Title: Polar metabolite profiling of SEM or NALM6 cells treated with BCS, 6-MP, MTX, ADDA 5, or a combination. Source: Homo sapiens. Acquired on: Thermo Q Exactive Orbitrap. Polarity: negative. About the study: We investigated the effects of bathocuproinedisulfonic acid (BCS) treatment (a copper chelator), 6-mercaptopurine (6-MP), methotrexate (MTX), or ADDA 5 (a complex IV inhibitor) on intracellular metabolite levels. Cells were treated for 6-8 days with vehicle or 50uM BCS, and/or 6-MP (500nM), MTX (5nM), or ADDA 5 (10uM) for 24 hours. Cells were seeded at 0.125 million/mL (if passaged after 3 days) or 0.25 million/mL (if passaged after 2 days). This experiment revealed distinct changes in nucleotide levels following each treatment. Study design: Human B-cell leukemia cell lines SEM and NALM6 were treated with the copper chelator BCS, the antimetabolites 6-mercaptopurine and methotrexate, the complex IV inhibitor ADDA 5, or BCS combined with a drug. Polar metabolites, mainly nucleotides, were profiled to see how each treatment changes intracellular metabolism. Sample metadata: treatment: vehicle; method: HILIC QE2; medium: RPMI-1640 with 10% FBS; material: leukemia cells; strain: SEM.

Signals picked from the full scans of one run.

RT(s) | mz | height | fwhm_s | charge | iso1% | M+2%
310 | 258.091 | 7.0e6 | 12 | - | - | -
310 | 257.875 | 5.3e6 | 4 | - | - | -
311 | 790.941 | 4.9e8 | 12 | 1 | 36 | 23
311 | 153.998 | 4.2e8 | 25 | - | - | -
311 | 155.994 | 1.9e7 | 25 | - | - | -
313 | 350.975 | 3.8e7 | 3 | 1 | 18 | 9
313 | 106.997 | 4.9e6 | 6 | - | - | -
313 | 321.985 | 4.3e6 | 4 | - | - | -
314 | 426.937 | 6.4e6 | 9 | - | - | -
314 | 257.981 | 2.4e9 | 8 | 1 | 14 | 10
314 | 229.987 | 2.2e8 | 8 | 1 | 11 | 8
314 | 232.974 | 2.6e7 | 8 | 1 | 5 | -
314 | 261.981 | 2.0e7 | 8 | - | - | -
314 | 233.982 | 1.8e7 | 8 | - | - | -
314 | 242.982 | 1.6e7 | 8 | - | - | -
314 | 258.978 | 1.5e7 | 9 | - | - | -
314 | 227.005 | 1.3e7 | 8 | - | - | -
314 | 230.982 | 7.8e6 | 8 | - | - | -
314 | 228.979 | 7.3e6 | 9 | - | - | -
314 | 304.978 | 6.5e6 | 9 | - | - | -
314 | 245.972 | 6.3e6 | 4 | - | - | -
314 | 277.944 | 5.9e6 | 5 | - | - | -
315 | 394.965 | 2.0e9 | 9 | 1 | 17 | 8
315 | 306.985 | 8.6e8 | 12 | 1 | 12 | 8
315 | 260.992 | 3.8e7 | 10 | 1 | 14 | -
315 | 245.982 | 1.4e7 | 8 | 1 | 12 | 12
315 | 625.951 | 6.9e6 | 4 | - | - | -
315 | 641.945 | 6.5e6 | 3 | - | - | -
315 | 274.980 | 6.0e6 | 9 | - | - | -
315 | 395.173 | 4.9e6 | 13 | - | - | -
315 | 256.974 | 4.1e6 | 7 | - | - | -
316 | 276.987 | 6.7e7 | 13 | 1 | 10 | 8
316 | 155.001 | 2.9e7 | 25 | - | - | -
316 | 124.000 | 1.2e7 | 25 | - | - | -
316 | 301.011 | 4.2e6 | 10 | 1 | 14 | -
317 | 394.944 | 1.3e7 | 12 | - | - | -
317 | 228.013 | 1.1e7 | 8 | - | - | -
320 | 260.987 | 3.2e7 | 13 | - | - | -
321 | 350.975 | 7.3e7 | 6 | 1 | 12 | 9
321 | 154.986 | 6.6e6 | 12 | - | - | -
321 | 106.997 | 4.8e6 | 6 | - | - | -
323 | 306.985 | 6.8e8 | 3 | 1 | 12 | 9
323 | 395.968 | 2.7e8 | 4 | - | - | -
323 | 276.987 | 5.1e7 | 3 | 1 | 9 | 7
323 | 232.974 | 2.3e7 | 3 | 1 | 6 | -
323 | 213.992 | 2.1e7 | 6 | - | - | -
323 | 233.982 | 1.8e7 | 3 | - | - | -
323 | 261.980 | 1.7e7 | 3 | - | - | -
323 | 245.982 | 1.5e7 | 3 | - | - | -
323 | 242.982 | 1.3e7 | 3 | - | - | -
323 | 227.005 | 1.2e7 | 3 | - | - | -
323 | 201.992 | 8.3e6 | 6 | - | - | -
323 | 228.979 | 8.0e6 | 4 | - | - | -
323 | 244.973 | 6.9e6 | 3 | - | - | -
323 | 258.090 | 6.3e6 | 3 | - | - | -
323 | 230.982 | 6.3e6 | 3 | - | - | -
323 | 257.875 | 4.5e6 | 4 | - | - | -
326 | 350.975 | 7.4e7 | 3 | 1 | 13 | 8
326 | 196.980 | 1.0e7 | 9 | - | - | -
327 | 213.982 | 9.2e6 | 6 | - | - | -
329 | 245.972 | 8.4e6 | 3 | - | - | -
329 | 277.944 | 6.9e6 | 3 | - | - | -
329 | 261.996 | 6.9e6 | 6 | - | - | -
330 | 790.941 | 3.5e8 | 6 | 1 | 39 | 23
330 | 153.998 | 2.9e8 | 6 | 1 | 7 | 4
330 | 110.992 | 5.5e7 | 19 | 1 | 6 | -
330 | 213.992 | 2.3e7 | 4 | - | - | -
330 | 205.987 | 2.2e7 | 6 | 1 | 8 | 6
330 | 242.982 | 1.8e7 | 5 | - | - | -
330 | 87.885 | 1.8e7 | 4 | - | - | -
330 | 257.993 | 1.5e7 | 7 | - | - | -
330 | 245.982 | 1.5e7 | 5 | 1 | 14 | 10
330 | 258.978 | 1.1e7 | 4 | - | - | -
330 | 217.987 | 9.7e6 | 6 | - | - | -
330 | 124.000 | 9.6e6 | 4 | - | - | -
330 | 216.979 | 9.5e6 | 6 | 1 | 12 | -
330 | 228.979 | 9.1e6 | 6 | - | - | -
330 | 135.987 | 8.2e6 | 6 | - | - | -
330 | 124.995 | 8.0e6 | 6 | - | - | -
330 | 171.016 | 6.9e6 | 6 | - | - | -
330 | 151.982 | 6.7e6 | 13 | - | - | -
330 | 203.995 | 6.6e6 | 6 | - | - | -
330 | 212.984 | 6.5e6 | 4 | - | - | -
330 | 154.964 | 6.5e6 | 4 | - | - | -
330 | 162.003 | 5.6e6 | 6 | - | - | -
330 | 87.883 | 5.0e6 | 4 | - | - | -
330 | 201.002 | 4.9e6 | 7 | - | - | -
331 | 231.990 | 2.4e7 | 5 | 1 | 16 | -
331 | 261.981 | 2.3e7 | 5 | - | - | -
331 | 258.000 | 6.0e6 | 12 | - | - | -
331 | 262.988 | 5.0e6 | 6 | - | - | -
331 | 306.967 | 4.4e6 | 13 | - | - | -
332 | 276.987 | 7.1e7 | 6 | - | - | -
332 | 256.974 | 4.6e6 | 5 | - | - | -
334 | 625.951 | 4.8e6 | 4 | - | - | -
334 | 245.972 | 4.7e6 | 3 | - | - | -
334 | 395.180 | 4.1e6 | 7 | - | - | -
335 | 350.975 | 6.4e7 | 3 | 1 | 12 | 8
335 | 257.874 | 5.3e6 | 4 | - | - | -
336 | 306.985 | 8.0e8 | 2 | 1 | 12 | 9
